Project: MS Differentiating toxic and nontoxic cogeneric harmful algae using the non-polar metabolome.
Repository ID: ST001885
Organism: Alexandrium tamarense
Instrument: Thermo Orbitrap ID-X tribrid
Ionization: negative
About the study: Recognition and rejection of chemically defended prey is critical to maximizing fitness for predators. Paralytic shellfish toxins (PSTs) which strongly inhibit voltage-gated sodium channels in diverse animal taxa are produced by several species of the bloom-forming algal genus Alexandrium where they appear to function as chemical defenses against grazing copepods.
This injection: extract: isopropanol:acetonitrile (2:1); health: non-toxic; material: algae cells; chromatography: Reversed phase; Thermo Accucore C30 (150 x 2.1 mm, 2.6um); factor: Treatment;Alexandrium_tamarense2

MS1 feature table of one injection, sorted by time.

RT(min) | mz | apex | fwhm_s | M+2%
4.44 | 714.508 | 1.3e5 | 5 | -
4.44 | 770.480 | 1.2e5 | 3 | -
4.45 | 552.465 | 4.4e5 | 6 | -
4.45 | 915.545 | 3.0e5 | 4 | -
4.45 | 1141.971 | 2.8e5 | 3 | -
4.45 | 746.488 | 2.0e5 | 6 | -
4.45 | 1286.032 | 1.8e5 | 6 | -
4.45 | 1437.065 | 1.6e5 | 4 | -
4.45 | 659.505 | 1.6e5 | 9 | -
4.46 | 677.547 | 5.9e5 | 7 | 17
4.46 | 689.547 | 2.5e5 | 8 | -
4.46 | 689.511 | 2.3e5 | 6 | -
4.46 | 1267.056 | 1.3e5 | 4 | -
4.47 | 1213.984 | 4.2e5 | 3 | -
4.47 | 688.425 | 2.7e5 | 2 | -
4.47 | 837.529 | 2.6e5 | 3 | -
4.47 | 1201.745 | 1.8e5 | 3 | -
4.47 | 791.677 | 1.7e5 | 10 | -
4.47 | 1039.596 | 1.5e5 | 3 | -
4.47 | 1216.984 | 1.5e5 | 2 | -
4.47 | 630.487 | 1.4e5 | 2 | -
4.47 | 873.459 | 1.3e5 | 2 | -
4.47 | 706.435 | 1.3e5 | 3 | -
4.47 | 579.499 | 1.2e5 | 7 | -
4.48 | 1118.934 | 4.8e5 | 6 | -
4.48 | 1125.680 | 3.6e5 | 5 | 33
4.48 | 650.617 | 2.3e5 | 6 | -
4.48 | 1120.941 | 2.0e5 | 3 | -
4.48 | 987.525 | 1.7e5 | 6 | -
4.48 | 1293.071 | 1.6e5 | 4 | -
4.48 | 719.619 | 1.5e5 | 36 | -
4.48 | 807.530 | 1.4e5 | 3 | -
4.48 | 751.646 | 1.4e5 | 17 | -
4.49 | 903.636 | 2.6e5 | 3 | -
4.49 | 841.521 | 2.6e5 | 5 | -
4.49 | 1001.550 | 2.2e5 | 3 | -
4.49 | 901.549 | 2.1e5 | 6 | 38
4.49 | 1080.634 | 1.7e5 | 3 | -
4.49 | 679.624 | 1.6e5 | 11 | -
4.49 | 793.514 | 1.5e5 | 6 | -
4.49 | 793.693 | 1.5e5 | 6 | -
4.49 | 744.519 | 1.4e5 | 5 | -
4.49 | 775.682 | 1.3e5 | 12 | -
4.49 | 609.546 | 1.3e5 | 5 | -
4.49 | 963.585 | 1.2e5 | 3 | -
4.49 | 735.614 | 1.2e5 | 6 | -
4.49 | 1371.029 | 1.2e5 | 3 | -
4.50 | 928.834 | 4.7e5 | 3 | 22
4.50 | 505.351 | 4.7e5 | 3 | -
4.50 | 731.522 | 2.2e5 | 6 | -
4.50 | 642.490 | 2.1e5 | 7 | 46
4.50 | 173.436 | 1.7e5 | 4 | -
4.50 | 721.671 | 1.5e5 | 6 | -
4.50 | 805.693 | 1.4e5 | 8 | -
4.50 | 777.698 | 1.3e5 | 8 | -
4.50 | 698.477 | 1.2e5 | 4 | -
4.51 | 647.444 | 6.1e5 | 4 | 28
4.51 | 649.614 | 3.9e5 | 6 | -
4.51 | 691.563 | 3.4e5 | 6 | 22
4.51 | 530.431 | 2.9e5 | 6 | -
4.51 | 933.539 | 2.1e5 | 6 | -
4.51 | 683.489 | 2.0e5 | 4 | -
4.51 | 771.451 | 2.0e5 | 3 | -
4.51 | 763.682 | 2.0e5 | 8 | -
4.51 | 159.975 | 1.5e5 | 7 | -
4.51 | 593.515 | 1.3e5 | 14 | -
4.51 | 632.489 | 1.3e5 | 4 | -
4.52 | 293.176 | 4.5e5 | 11 | -
4.52 | 739.516 | 3.8e5 | 4 | -
4.52 | 691.624 | 3.1e5 | 29 | -
4.52 | 735.651 | 2.6e5 | 15 | -
4.52 | 1027.565 | 2.0e5 | 4 | -
4.52 | 733.635 | 1.8e5 | 14 | -
4.52 | 777.661 | 1.8e5 | 12 | -
4.52 | 1255.970 | 1.7e5 | 2 | -
4.52 | 705.531 | 1.6e5 | 5 | -
4.52 | 749.666 | 1.6e5 | 12 | -
4.52 | 951.803 | 1.4e5 | 4 | -
4.52 | 659.598 | 1.4e5 | 6 | -
4.52 | 679.615 | 1.4e5 | 4 | -
4.52 | 709.505 | 1.4e5 | 4 | -
4.52 | 821.688 | 1.3e5 | 7 | -
4.52 | 747.651 | 1.2e5 | 8 | -
4.52 | 575.431 | 1.2e5 | 3 | -
4.53 | 481.463 | 3.8e5 | 9 | -
4.53 | 940.614 | 3.5e5 | 6 | -
4.53 | 829.563 | 2.7e5 | 4 | -
4.53 | 1485.102 | 2.5e5 | 4 | 74
4.53 | 717.579 | 2.2e5 | 5 | -
4.53 | 841.657 | 2.1e5 | 6 | -
4.53 | 815.509 | 1.5e5 | 12 | -
4.53 | 997.518 | 1.4e5 | 7 | -
4.53 | 753.531 | 1.3e5 | 5 | -
4.54 | 1243.934 | 2.0e5 | 4 | -
4.54 | 449.166 | 1.5e5 | 6 | -
4.54 | 635.561 | 1.5e5 | 9 | -
4.55 | 1269.950 | 6.8e5 | 5 | 38
4.55 | 875.553 | 4.7e5 | 5 | -
4.55 | 674.468 | 1.7e5 | 6 | -
4.55 | 1600.222 | 1.6e5 | 3 | -
4.55 | 893.630 | 1.4e5 | 10 | -
4.55 | 425.364 | 1.4e5 | 4 | -
4.55 | 682.526 | 1.2e5 | 4 | -
4.55 | 1385.071 | 3.4e5 | 5 | 43
4.55 | 1297.943 | 3.0e5 | 6 | 34
4.55 | 941.617 | 2.7e5 | 6 | -
4.56 | 953.652 | 4.3e5 | 4 | 22
4.56 | 840.582 | 3.7e5 | 6 | 19
4.56 | 493.463 | 2.6e5 | 10 | -
4.56 | 1323.942 | 1.7e5 | 5 | 39
4.56 | 703.515 | 1.5e5 | 5 | -
4.56 | 584.489 | 1.2e5 | 4 | -
4.56 | 496.482 | 1.2e5 | 4 | -
4.57 | 555.441 | 6.3e5 | 7 | -
4.57 | 788.545 | 3.5e5 | 5 | -
4.57 | 495.479 | 2.1e5 | 9 | -
4.57 | 577.556 | 1.4e5 | 8 | -
4.58 | 566.478 | 3.5e5 | 4 | -
4.58 | 1501.140 | 1.6e5 | 4 | 41
4.59 | 774.573 | 4.1e5 | 5 | -
4.59 | 551.506 | 1.8e5 | 7 | -
4.59 | 818.555 | 1.4e5 | 5 | -
4.60 | 800.589 | 6.9e5 | 5 | 14
4.60 | 681.542 | 4.2e5 | 5 | -
4.60 | 509.459 | 4.1e5 | 29 | -
4.60 | 1502.087 | 1.5e5 | 4 | -
4.60 | 790.532 | 1.2e5 | 4 | -
4.61 | 549.490 | 4.4e5 | 7 | -
4.61 | 576.499 | 4.0e5 | 4 | -
4.61 | 683.489 | 2.9e5 | 4 | -
4.61 | 780.599 | 1.9e5 | 5 | -
4.61 | 728.547 | 1.2e5 | 4 | -
4.62 | 690.493 | 3.7e5 | 4 | -
4.62 | 612.476 | 2.9e5 | 4 | 25
4.62 | 775.577 | 1.7e5 | 5 | -
4.63 | 742.563 | 5.5e5 | 4 | 16
4.63 | 798.610 | 5.3e5 | 4 | -
4.63 | 665.609 | 5.2e5 | 8 | -
4.63 | 842.555 | 2.6e5 | 4 | -
4.63 | 887.520 | 2.2e5 | 4 | -
4.63 | 736.483 | 1.8e5 | 4 | -
4.63 | 722.639 | 1.3e5 | 11 | -
4.63 | 969.524 | 1.3e5 | 7 | -
4.64 | 707.558 | 6.8e5 | 9 | 14
4.64 | 727.496 | 6.1e5 | 5 | 16
4.64 | 879.578 | 4.7e5 | 4 | 17
4.64 | 844.571 | 4.0e5 | 5 | -
4.64 | 783.520 | 3.8e5 | 5 | -
4.64 | 774.529 | 1.9e5 | 3 | -
4.65 | 703.496 | 6.2e5 | 4 | 11
4.65 | 749.492 | 2.5e5 | 5 | -
4.65 | 827.528 | 2.1e5 | 4 | -
4.65 | 901.566 | 1.9e5 | 5 | -
4.65 | 1132.627 | 1.6e5 | 5 | -
4.65 | 726.500 | 1.4e5 | 6 | -
4.66 | 644.493 | 7.6e5 | 5 | 9
4.66 | 802.531 | 4.2e5 | 4 | -
4.66 | 843.672 | 2.0e5 | 7 | -
4.66 | 873.498 | 1.9e5 | 4 | -
4.66 | 734.519 | 1.7e5 | 4 | -
4.66 | 1135.349 | 1.5e5 | 4 | -
4.67 | 603.517 | 6.9e5 | 2 | -
4.67 | 702.508 | 4.6e5 | 5 | -
4.67 | 780.509 | 2.4e5 | 4 | -
4.67 | 943.651 | 1.3e5 | 6 | -
4.68 | 703.527 | 2.1e5 | 5 | -
4.68 | 1311.082 | 1.4e5 | 4 | 50
4.68 | 689.584 | 1.3e5 | 4 | -
4.68 | 1265.983 | 1.2e5 | 7 | -
4.69 | 751.693 | 3.2e5 | 5 | -
4.69 | 760.504 | 2.0e5 | 4 | -
4.69 | 1656.163 | 1.8e5 | 4 | 82
4.69 | 743.532 | 1.6e5 | 4 | -
4.69 | 784.496 | 1.2e5 | 4 | -
4.70 | 1074.621 | 4.3e5 | 7 | 28
4.70 | 669.436 | 2.4e5 | 6 | -
4.70 | 677.515 | 1.8e5 | 5 | -
4.70 | 1242.017 | 1.4e5 | 4 | -
4.70 | 1158.965 | 1.2e5 | 4 | -
4.71 | 674.517 | 6.5e5 | 4 | 18
4.71 | 1214.025 | 3.6e5 | 4 | 42
4.71 | 1110.965 | 2.0e5 | 4 | -
4.71 | 673.521 | 2.0e5 | 4 | -
4.71 | 1337.097 | 1.9e5 | 3 | 37
4.71 | 717.568 | 1.8e5 | 4 | -
4.71 | 1168.953 | 1.7e5 | 3 | -
4.71 | 685.527 | 1.3e5 | 3 | -
4.71 | 1170.002 | 1.2e5 | 3 | -
4.72 | 733.574 | 7.5e5 | 6 | 17
4.72 | 951.513 | 4.0e5 | 4 | -
4.72 | 1097.880 | 3.9e5 | 3 | 28
4.72 | 566.478 | 3.9e5 | 4 | -
4.72 | 704.547 | 3.5e5 | 5 | -
4.72 | 754.563 | 2.7e5 | 6 | -
4.72 | 1365.057 | 2.5e5 | 3 | 43
4.72 | 1123.879 | 2.4e5 | 2 | -
4.72 | 1096.882 | 1.7e5 | 3 | -
4.72 | 656.506 | 1.2e5 | 5 | -
4.73 | 937.611 | 2.1e5 | 4 | -
4.73 | 173.436 | 1.6e5 | 14 | -
